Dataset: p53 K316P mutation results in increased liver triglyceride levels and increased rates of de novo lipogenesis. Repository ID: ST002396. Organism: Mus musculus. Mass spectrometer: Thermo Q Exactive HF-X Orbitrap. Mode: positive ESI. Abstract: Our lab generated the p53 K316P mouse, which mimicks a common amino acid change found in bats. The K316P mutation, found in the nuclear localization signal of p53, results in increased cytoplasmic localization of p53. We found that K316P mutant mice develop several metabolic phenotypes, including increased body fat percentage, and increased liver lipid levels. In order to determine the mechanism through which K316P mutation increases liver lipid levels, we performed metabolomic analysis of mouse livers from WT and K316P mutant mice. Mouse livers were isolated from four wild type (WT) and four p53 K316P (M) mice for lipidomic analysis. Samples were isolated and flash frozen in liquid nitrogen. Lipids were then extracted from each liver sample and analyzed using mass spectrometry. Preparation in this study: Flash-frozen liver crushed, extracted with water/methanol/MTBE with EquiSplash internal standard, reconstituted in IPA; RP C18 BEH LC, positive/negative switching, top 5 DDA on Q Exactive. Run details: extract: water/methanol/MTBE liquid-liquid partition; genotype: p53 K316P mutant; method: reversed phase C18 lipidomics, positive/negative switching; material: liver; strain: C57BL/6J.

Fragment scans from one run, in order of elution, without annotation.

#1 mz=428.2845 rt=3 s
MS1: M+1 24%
<peaks>
80.9005=1
372.2210=1
415.4646=1
428.2845=100
</peaks>

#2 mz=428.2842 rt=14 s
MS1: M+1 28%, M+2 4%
<peaks>
142.1743=1
215.7664=2
239.1521=1
356.7505=1
372.2223=2
377.8751=1
414.3281=1
428.2842=100
</peaks>

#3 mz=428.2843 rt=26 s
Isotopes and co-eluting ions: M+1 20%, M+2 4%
<peaks>
53.0595=1
178.9868=1
215.7672=2
372.2218=1
428.2844=100
</peaks>

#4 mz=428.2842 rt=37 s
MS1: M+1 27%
<peaks>
215.7613=3
372.2243=1
428.2849=100
</peaks>

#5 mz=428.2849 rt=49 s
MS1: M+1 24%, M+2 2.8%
<peaks>
56.9613=1
218.2845=1
218.3091=1
372.2227=2
428.2849=100
</peaks>

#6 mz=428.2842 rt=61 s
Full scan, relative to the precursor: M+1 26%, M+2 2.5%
<peaks>
218.2931=2
372.2231=2
428.2843=100
</peaks>

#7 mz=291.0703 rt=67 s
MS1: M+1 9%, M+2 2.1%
<peaks>
159.0281=100
291.0704=7
</peaks>

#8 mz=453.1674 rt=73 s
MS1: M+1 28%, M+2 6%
<peaks>
100.1130=6
135.1263=5
453.1664=100
</peaks>

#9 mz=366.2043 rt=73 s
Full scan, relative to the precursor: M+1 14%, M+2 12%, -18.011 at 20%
<peaks>
57.9995=34
78.1124=30
111.9089=32
201.9344=47
202.9364=32
203.9321=49
208.1301=46
217.0416=32
224.1262=41
241.1594=50
280.1504=35
308.2775=50
348.2146=100
</peaks>

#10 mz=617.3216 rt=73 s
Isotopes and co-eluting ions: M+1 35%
<peaks>
162.0212=11
179.0480=22
214.7886=19
214.8153=23
231.0427=20
233.0591=44
275.2005=26
292.2265=27
306.1884=13
350.2141=16
367.2408=24
452.2564=30
470.2679=100
542.2892=36
</peaks>

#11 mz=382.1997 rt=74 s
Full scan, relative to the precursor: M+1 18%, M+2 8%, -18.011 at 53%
<peaks>
100.1127=4
106.8816=3
145.1441=3
155.9687=3
201.9336=3
215.0760=6
215.1016=16
248.1289=3
257.1900=4
296.1223=4
324.2481=3
327.2025=3
364.2113=7
382.2037=100
</peaks>

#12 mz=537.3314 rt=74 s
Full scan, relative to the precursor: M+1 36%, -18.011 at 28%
<peaks>
217.9759=1
224.0904=1
226.0841=5
336.2520=2
350.2075=5
537.3320=100
</peaks>

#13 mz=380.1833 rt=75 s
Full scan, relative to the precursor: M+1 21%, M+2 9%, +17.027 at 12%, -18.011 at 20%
<peaks>
53.9124=27
216.9273=41
226.1473=28
334.2328=59
335.2364=100
362.1947=30
</peaks>

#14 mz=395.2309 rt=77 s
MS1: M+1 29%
<peaks>
51.0491=2
57.0030=1
92.0108=1
138.0980=1
180.0388=1
215.1762=11
368.6697=1
395.2303=100
</peaks>

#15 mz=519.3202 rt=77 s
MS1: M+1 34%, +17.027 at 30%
<peaks>
66.0634=2
179.9146=1
201.9353=2
210.1094=2
215.9758=1
224.1262=4
226.0847=4
238.9357=1
300.7798=1
318.2391=7
332.2245=7
455.3075=1
501.3868=1
519.3189=100
</peaks>

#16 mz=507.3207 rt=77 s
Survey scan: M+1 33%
<peaks>
194.1145=2
196.0939=8
210.1087=9
212.0681=6
217.0552=4
217.0780=6
292.2240=3
305.7400=2
319.2428=3
320.2552=6
334.2395=14
381.2917=2
443.7432=2
507.3250=100
</peaks>

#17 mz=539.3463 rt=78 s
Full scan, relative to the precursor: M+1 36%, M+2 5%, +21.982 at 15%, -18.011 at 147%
<peaks>
89.0599=1
148.0046=2
151.9348=1
178.0828=1
216.1960=2
216.2204=3
242.1007=2
305.7378=1
336.2521=2
352.2465=2
539.3467=100
</peaks>

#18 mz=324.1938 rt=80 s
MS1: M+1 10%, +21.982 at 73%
<peaks>
71.0096=17
149.0600=18
154.1229=41
194.1155=38
212.1281=21
216.8381=100
224.1244=42
237.8064=20
306.2060=72
307.1920=45
</peaks>

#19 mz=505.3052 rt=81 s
<peaks>
210.1102=67
215.2329=12
215.2581=4
240.2316=4
317.2271=2
318.2405=100
332.2202=4
334.2351=3
</peaks>

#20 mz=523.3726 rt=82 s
<peaks>
180.0998=2
191.0382=1
194.1159=1
197.2294=1
208.1319=1
210.1104=10
226.1047=7
272.1243=1
277.2176=1
318.2424=2
320.2565=6
336.2513=17
461.7971=1
523.3753=100
</peaks>

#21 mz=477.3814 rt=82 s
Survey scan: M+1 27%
<peaks>
60.0811=3
102.1283=100
182.0795=4
210.1085=3
290.2092=9
318.2409=8
363.2566=3
</peaks>

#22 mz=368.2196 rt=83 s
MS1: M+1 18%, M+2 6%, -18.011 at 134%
<peaks>
60.9707=37
60.9739=51
72.9203=28
85.0291=36
118.1089=26
187.1919=28
194.1149=36
210.1096=29
224.1268=39
230.7864=29
302.1595=47
332.2173=39
350.2303=100
</peaks>

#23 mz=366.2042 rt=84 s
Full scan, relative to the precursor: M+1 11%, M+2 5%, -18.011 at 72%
<peaks>
194.1157=20
208.0948=17
210.1105=31
222.1109=37
224.1261=26
266.1381=25
280.1526=100
302.2109=12
348.2153=50
</peaks>

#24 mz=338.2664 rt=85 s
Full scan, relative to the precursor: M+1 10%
<peaks>
338.2659=100
</peaks>

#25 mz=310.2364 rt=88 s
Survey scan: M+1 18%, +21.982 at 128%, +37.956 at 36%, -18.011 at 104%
<peaks>
81.0705=1
95.0859=2
109.1014=2
125.0964=2
133.1014=1
137.0962=2
170.1176=1
217.0598=2
247.2056=2
265.2169=2
275.2008=7
292.2281=5
293.2113=16
310.2357=100
</peaks>

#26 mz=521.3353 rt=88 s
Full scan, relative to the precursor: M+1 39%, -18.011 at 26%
<peaks>
65.9142=17
65.9184=13
128.0948=13
172.9869=12
208.1301=16
210.1102=58
215.1584=100
224.0891=21
224.1268=61
226.0848=17
292.2261=16
318.2420=17
320.2572=83
334.2394=82
</peaks>

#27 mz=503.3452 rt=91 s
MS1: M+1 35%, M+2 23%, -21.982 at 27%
<peaks>
88.1125=6
127.9663=1
133.0850=1
210.1100=20
210.1442=1
224.0877=1
252.1196=1
280.3170=1
287.6960=1
316.1846=1
316.2245=26
332.2169=1
503.3425=100
</peaks>

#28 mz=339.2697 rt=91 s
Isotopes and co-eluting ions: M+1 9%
<peaks>
69.0702=1
81.0706=1
83.0860=1
93.0707=1
95.0859=1
97.1018=1
100.1124=1
109.1020=1
121.1013=1
123.1175=1
149.1328=1
259.7758=1
279.2304=2
339.2692=100
</peaks>

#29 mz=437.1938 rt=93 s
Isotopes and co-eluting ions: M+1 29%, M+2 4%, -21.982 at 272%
<peaks>
303.1215=2
437.1942=100
</peaks>

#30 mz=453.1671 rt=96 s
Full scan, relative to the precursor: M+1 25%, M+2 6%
<peaks>
109.1012=3
139.0751=5
156.1015=7
213.0460=3
262.1944=3
453.1678=100
</peaks>

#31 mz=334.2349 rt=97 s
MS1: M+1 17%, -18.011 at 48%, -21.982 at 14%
<peaks>
217.5294=1
334.2350=100
</peaks>

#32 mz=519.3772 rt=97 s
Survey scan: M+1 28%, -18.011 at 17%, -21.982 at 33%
<peaks>
53.0232=2
55.9352=1
135.9316=2
210.1101=3
215.1696=12
222.1104=5
224.1256=17
240.1204=11
318.2402=41
320.2561=3
346.0732=2
494.2740=2
519.3832=100
</peaks>

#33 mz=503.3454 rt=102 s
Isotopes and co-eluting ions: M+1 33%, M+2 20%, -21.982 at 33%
<peaks>
73.0474=2
89.0601=3
164.1044=3
196.8222=2
208.1312=2
210.1100=20
224.0897=16
234.1460=5
252.1204=4
302.2686=2
316.2246=28
318.2378=2
377.9754=2
503.3387=100
</peaks>

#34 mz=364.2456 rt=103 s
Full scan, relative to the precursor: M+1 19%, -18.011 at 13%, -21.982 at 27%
<peaks>
115.8684=1
216.8664=3
308.0699=1
364.2432=100
</peaks>

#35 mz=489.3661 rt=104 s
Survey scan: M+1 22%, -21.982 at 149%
<peaks>
150.0896=3
194.1161=2
194.1363=1
196.0938=2
210.1112=2
220.1303=5
238.1051=3
276.1938=2
290.2090=2
302.1938=2
302.2668=4
306.2395=2
316.2245=2
489.3687=100
</peaks>

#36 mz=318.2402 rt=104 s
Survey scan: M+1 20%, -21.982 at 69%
<peaks>
318.2400=100
</peaks>

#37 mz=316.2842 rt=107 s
<peaks>
316.2246=100
</peaks>

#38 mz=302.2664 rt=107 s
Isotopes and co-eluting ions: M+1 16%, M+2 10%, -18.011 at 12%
<peaks>
217.1523=1
284.2564=6
302.2672=100
</peaks>

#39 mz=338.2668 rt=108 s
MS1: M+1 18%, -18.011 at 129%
<peaks>
216.6772=1
338.2669=100
</peaks>

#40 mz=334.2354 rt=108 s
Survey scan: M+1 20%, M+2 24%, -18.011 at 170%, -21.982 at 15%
<peaks>
217.5303=1
334.2357=100
</peaks>

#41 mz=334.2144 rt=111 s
<peaks>
218.2284=100
</peaks>

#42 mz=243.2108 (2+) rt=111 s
<peaks>
119.0859=3
131.0857=8
133.1015=3
142.1594=3
143.1623=5
145.1013=7
147.1165=3
159.1168=8
161.1326=6
173.1327=11
187.1483=6
187.2255=4
201.1642=3
243.2110=100
</peaks>

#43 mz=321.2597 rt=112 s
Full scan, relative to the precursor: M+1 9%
<peaks>
60.9601=1
214.8254=5
280.2634=1
321.2592=100
</peaks>

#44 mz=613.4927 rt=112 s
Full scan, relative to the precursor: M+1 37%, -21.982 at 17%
<peaks>
52.9934=8
105.9749=9
302.1650=16
306.8727=9
317.9657=8
318.2413=100
555.1696=33
</peaks>

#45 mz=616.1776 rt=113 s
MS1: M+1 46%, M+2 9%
<peaks>
217.1268=3
318.2409=2
543.1474=1
557.1645=53
616.1780=100
</peaks>

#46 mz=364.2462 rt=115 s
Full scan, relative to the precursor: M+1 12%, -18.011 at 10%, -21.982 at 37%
<peaks>
60.9881=1
88.9678=1
124.8553=1
141.8264=1
161.8867=1
283.9958=1
302.2441=3
305.2460=1
320.2542=2
336.2211=3
354.2488=1
364.2436=100
</peaks>

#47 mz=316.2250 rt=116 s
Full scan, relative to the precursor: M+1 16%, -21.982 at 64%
<peaks>
316.2247=100
</peaks>

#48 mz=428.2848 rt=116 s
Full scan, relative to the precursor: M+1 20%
<peaks>
83.9066=1
126.9328=1
215.7461=3
260.1989=1
372.2219=1
381.3532=1
428.2846=100
</peaks>

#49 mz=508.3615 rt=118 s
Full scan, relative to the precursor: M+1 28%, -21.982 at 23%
<peaks>
210.1127=1
211.0950=3
215.1763=6
215.2025=4
320.2565=30
320.2965=2
508.3619=100
</peaks>

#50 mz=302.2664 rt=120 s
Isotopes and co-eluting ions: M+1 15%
<peaks>
302.2667=100
</peaks>

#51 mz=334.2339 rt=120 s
<peaks>
53.9346=3
88.8638=2
174.1397=2
186.9286=2
217.9051=3
334.2371=100
</peaks>

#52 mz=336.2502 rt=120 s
<peaks>
60.9741=2
91.9577=1
152.0683=1
180.0998=1
194.1145=2
264.2067=1
318.2433=1
319.2651=2
331.1529=1
336.2511=100
</peaks>

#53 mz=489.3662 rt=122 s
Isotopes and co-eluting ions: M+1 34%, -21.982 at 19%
<peaks>
191.1159=5
194.1171=3
210.1101=100
224.1261=3
238.1415=9
302.2457=3
318.2415=4
320.2517=3
487.4390=2
489.3670=94
</peaks>

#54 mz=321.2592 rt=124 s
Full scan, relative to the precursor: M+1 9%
<peaks>
60.9605=1
214.8076=1
214.8332=4
280.2639=2
321.2591=100
</peaks>

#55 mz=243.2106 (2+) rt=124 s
<peaks>
117.0701=2
119.0860=3
121.1012=3
131.0856=9
133.1011=3
143.1624=3
145.1012=8
147.1170=3
159.1168=9
161.1324=5
173.1324=9
187.1483=5
187.2254=2
243.2108=100
</peaks>

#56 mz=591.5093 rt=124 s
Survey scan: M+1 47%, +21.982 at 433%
<peaks>
55.0721=53
87.0179=64
89.0605=87
133.0868=71
146.9824=79
156.1358=60
158.8934=59
532.2540=100
</peaks>

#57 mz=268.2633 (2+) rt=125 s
<peaks>
57.0706=4
69.0703=2
71.0861=3
81.0703=3
83.0862=4
95.0863=3
97.1018=4
109.1017=3
121.1012=3
212.1203=5
217.7155=2
233.2258=4
251.2368=3
268.2638=100
</peaks>

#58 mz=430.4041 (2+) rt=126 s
<peaks>
60.7757=2
63.2884=1
71.0024=1
123.1911=1
168.1380=1
173.1334=1
185.1541=3
201.0819=1
215.8737=7
311.2959=4
389.1573=1
412.3586=3
430.4058=100
</peaks>

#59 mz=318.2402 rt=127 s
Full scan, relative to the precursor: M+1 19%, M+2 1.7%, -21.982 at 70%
<peaks>
216.9099=1
318.2404=100
</peaks>

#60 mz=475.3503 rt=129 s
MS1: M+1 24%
<peaks>
196.0945=100
210.1105=6
224.1263=5
475.3502=19
</peaks>
